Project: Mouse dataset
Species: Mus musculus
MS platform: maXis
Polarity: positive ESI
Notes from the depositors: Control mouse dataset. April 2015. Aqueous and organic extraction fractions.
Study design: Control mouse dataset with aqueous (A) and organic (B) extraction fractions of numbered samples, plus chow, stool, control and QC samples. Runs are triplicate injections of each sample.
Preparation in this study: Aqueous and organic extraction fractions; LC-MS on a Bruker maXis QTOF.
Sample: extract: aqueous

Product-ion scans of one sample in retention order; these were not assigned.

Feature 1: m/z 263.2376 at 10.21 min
91.053 = 70,
95.085 = 100,
105.068 = 69,
109.100 = 99,
119.085 = 61,
121.101 = 68,
133.100 = 64,
147.117 = 74,
245.225 = 83,
263.238 = 55

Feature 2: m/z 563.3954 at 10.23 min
131.001 = 38,
209.119 = 59,
263.236 = 27,
319.194 = 24,
337.206 = 28,
343.196 = 22,
374.258 = 27,
374.759 = 18,
386.257 = 100,
386.760 = 41

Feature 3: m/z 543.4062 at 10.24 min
207.068 = 55,
303.216 = 100,
304.220 = 41,
305.222 = 35,
321.226 = 98,
322.227 = 43,
366.272 = 32,
366.770 = 33,
395.264 = 71,
396.263 = 46

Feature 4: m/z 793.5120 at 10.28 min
319.194 = 69,
320.198 = 16,
337.204 = 100,
338.208 = 18,
355.215 = 11,
356.217 = 3,
393.230 = 76,
394.233 = 17,
439.235 = 30,
440.242 = 9

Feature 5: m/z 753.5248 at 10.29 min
221.119 = 87,
337.273 = 16,
367.194 = 9,
374.257 = 49,
374.759 = 24,
377.267 = 9,
398.257 = 100,
398.760 = 54,
399.261 = 21,
401.265 = 30

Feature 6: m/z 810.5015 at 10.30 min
184.073 = 11,
319.194 = 63,
320.196 = 9,
337.205 = 88,
338.207 = 17,
355.212 = 13,
393.230 = 50,
394.234 = 9,
456.226 = 100,
457.228 = 27

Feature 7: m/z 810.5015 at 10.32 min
184.075 = 8,
319.194 = 54,
320.199 = 10,
337.204 = 74,
338.207 = 15,
355.216 = 9,
393.230 = 46,
394.231 = 12,
456.226 = 100,
457.231 = 21

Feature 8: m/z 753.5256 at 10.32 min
197.117 = 14,
221.118 = 65,
337.273 = 23,
374.256 = 50,
374.759 = 23,
398.257 = 100,
398.757 = 43,
399.260 = 33,
399.763 = 22,
401.264 = 28

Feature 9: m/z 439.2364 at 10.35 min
225.118 = 4,
303.200 = 4,
319.193 = 78,
320.194 = 14,
323.202 = 3,
337.205 = 100,
337.273 = 3,
338.209 = 18,
339.211 = 4,
355.216 = 6

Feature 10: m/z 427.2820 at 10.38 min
207.063 = 8,
281.134 = 17,
309.127 = 17,
365.193 = 70,
366.194 = 20,
367.200 = 14,
383.213 = 13,
425.214 = 100,
425.259 = 18,
427.279 = 85

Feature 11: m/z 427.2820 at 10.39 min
139.001 = 6,
281.138 = 25,
282.141 = 7,
309.131 = 8,
327.140 = 6,
365.193 = 41,
366.193 = 17,
425.214 = 100,
425.267 = 13,
427.282 = 88

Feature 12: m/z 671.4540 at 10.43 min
317.177 = 100,
318.183 = 19,
319.192 = 27,
320.199 = 7,
335.189 = 38,
336.191 = 19,
337.204 = 39,
341.177 = 17,
342.188 = 9,
393.229 = 14

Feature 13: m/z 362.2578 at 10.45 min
131.001 = 100,
149.013 = 39,
197.119 = 23,
223.050 = 24,
295.196 = 58,
313.202 = 41,
317.178 = 36,
319.193 = 91,
331.214 = 37,
337.204 = 77

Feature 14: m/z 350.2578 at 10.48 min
112.028 = 34,
131.001 = 64,
223.048 = 46,
231.140 = 18,
295.193 = 100,
296.196 = 27,
313.204 = 81,
314.206 = 21,
331.214 = 93,
332.218 = 13

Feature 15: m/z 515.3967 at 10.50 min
112.027 = 32,
131.001 = 29,
223.048 = 36,
231.142 = 82,
295.192 = 31,
313.205 = 39,
331.215 = 32,
350.257 = 100,
350.757 = 50,
387.239 = 31

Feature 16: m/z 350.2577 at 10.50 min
112.027 = 25,
131.001 = 67,
149.011 = 19,
223.048 = 42,
231.141 = 21,
295.195 = 78,
296.199 = 19,
313.205 = 100,
314.207 = 19,
331.213 = 90

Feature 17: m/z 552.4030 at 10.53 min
131.001 = 90,
149.012 = 46,
197.117 = 50,
210.125 = 84,
319.191 = 83,
337.201 = 100,
345.209 = 67,
374.260 = 48,
375.262 = 69,
387.263 = 77

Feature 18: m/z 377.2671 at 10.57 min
131.000 = 13,
210.126 = 5,
293.179 = 21,
311.184 = 19,
320.198 = 5,
329.202 = 9,
337.208 = 11,
338.208 = 5,
345.207 = 10,
377.266 = 100

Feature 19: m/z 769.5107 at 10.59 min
313.204 = 22,
319.193 = 80,
331.217 = 28,
337.204 = 100,
338.209 = 19,
387.242 = 14,
393.231 = 72,
394.234 = 26,
415.236 = 38,
439.237 = 43

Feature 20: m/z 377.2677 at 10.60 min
131.001 = 13,
149.016 = 9,
210.123 = 4,
287.236 = 5,
293.179 = 29,
311.188 = 38,
319.193 = 5,
329.198 = 10,
337.207 = 11,
377.266 = 100

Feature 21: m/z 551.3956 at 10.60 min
131.000 = 61,
197.119 = 70,
243.141 = 38,
293.181 = 38,
312.195 = 39,
319.193 = 65,
337.201 = 80,
374.259 = 100,
374.760 = 77,
375.263 = 45

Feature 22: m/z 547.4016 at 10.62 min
293.178 = 66,
294.181 = 12,
311.189 = 100,
312.193 = 14,
319.199 = 6,
329.201 = 36,
330.205 = 12,
337.201 = 6,
374.257 = 7,
545.401 = 8

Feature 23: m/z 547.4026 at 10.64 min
163.153 = 5,
237.144 = 5,
293.178 = 59,
294.180 = 18,
311.189 = 100,
312.192 = 18,
329.201 = 36,
330.204 = 5,
337.202 = 5,
368.277 = 10

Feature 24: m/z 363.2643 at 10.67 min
131.001 = 100,
149.011 = 62,
223.047 = 67,
231.141 = 32,
295.193 = 78,
313.203 = 51,
319.192 = 41,
321.212 = 34,
337.204 = 33,
339.221 = 81

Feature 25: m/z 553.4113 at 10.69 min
112.027 = 48,
197.118 = 43,
223.048 = 36,
244.150 = 85,
321.208 = 39,
339.219 = 50,
375.264 = 58,
375.766 = 42,
376.272 = 100,
376.774 = 43

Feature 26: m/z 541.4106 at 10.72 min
131.001 = 57,
223.050 = 35,
231.142 = 56,
244.149 = 71,
321.209 = 35,
339.219 = 65,
363.264 = 71,
363.767 = 50,
376.274 = 100,
376.774 = 41

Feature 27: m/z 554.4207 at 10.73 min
112.027 = 16,
131.001 = 16,
207.131 = 11,
223.049 = 16,
244.150 = 68,
321.210 = 33,
339.220 = 43,
376.273 = 100,
376.775 = 50,
377.276 = 14

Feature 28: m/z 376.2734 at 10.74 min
112.027 = 18,
131.001 = 44,
149.011 = 18,
223.049 = 24,
244.149 = 21,
321.210 = 77,
322.213 = 19,
339.220 = 100,
340.223 = 16,
357.231 = 26

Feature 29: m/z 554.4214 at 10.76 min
112.027 = 10,
131.001 = 14,
223.048 = 14,
244.151 = 42,
321.210 = 34,
339.221 = 43,
357.231 = 10,
376.273 = 100,
376.774 = 59,
377.276 = 14

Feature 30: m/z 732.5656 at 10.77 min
244.151 = 16,
321.210 = 5,
339.221 = 7,
375.265 = 5,
376.276 = 100,
376.776 = 60,
377.276 = 16,
378.269 = 3,
379.284 = 90,
380.285 = 10
